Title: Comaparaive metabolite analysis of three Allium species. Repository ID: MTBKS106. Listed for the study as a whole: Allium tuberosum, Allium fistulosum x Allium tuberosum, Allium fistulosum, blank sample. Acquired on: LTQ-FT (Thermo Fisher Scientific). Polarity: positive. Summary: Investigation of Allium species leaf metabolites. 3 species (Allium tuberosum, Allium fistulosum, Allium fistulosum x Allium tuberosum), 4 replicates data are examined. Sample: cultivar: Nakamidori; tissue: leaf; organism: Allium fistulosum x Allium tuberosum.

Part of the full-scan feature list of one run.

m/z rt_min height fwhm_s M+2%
801.308 7.78 2.2e4 26 -
823.035 7.80 9.3e4 21 -
612.082 7.80 5.3e4 20 -
875.947 7.80 5.2e4 26 -
423.017 7.80 4.2e4 23 -
1206.082 7.80 3.2e4 18 -
436.985 7.80 2.8e4 28 -
376.042 7.80 2.6e4 66 -
234.061 7.80 1.7e4 37 -
645.081 7.80 1.6e4 28 -
178.053 7.83 2.6e4 10 -
611.168 7.83 1.9e4 76 -
465.127 7.83 1.8e4 59 -
620.116 7.86 4.4e4 23 -
604.048 7.86 3.2e4 11 -
839.102 7.88 6.1e4 30 -
524.102 7.88 5.4e4 38 -
632.011 7.88 3.1e4 23 -
438.971 7.88 2.0e4 20 -
435.977 7.88 2.0e4 13 -
521.034 7.88 1.9e4 26 -
810.901 7.88 1.8e4 8 -
601.046 7.88 1.6e4 18 -
249.207 7.91 5.0e4 10 -
906.930 7.91 4.7e4 53 -
619.044 7.91 4.4e4 13 -
209.102 7.91 2.5e4 28 -
631.019 7.91 1.7e4 12 -
230.990 7.94 6.6e4 18 -
716.129 7.94 2.5e4 20 -
437.964 7.94 1.8e4 33 -
647.054 7.94 1.7e4 20 -
379.038 7.97 4.1e4 174 -
195.088 7.97 3.3e4 59 -
617.114 7.97 2.1e4 34 -
855.170 7.99 5.2e4 47 -
409.019 7.99 3.2e4 21 -
438.986 7.99 3.0e4 15 -
287.980 7.99 2.5e4 45 -
390.111 7.99 1.9e4 39 -
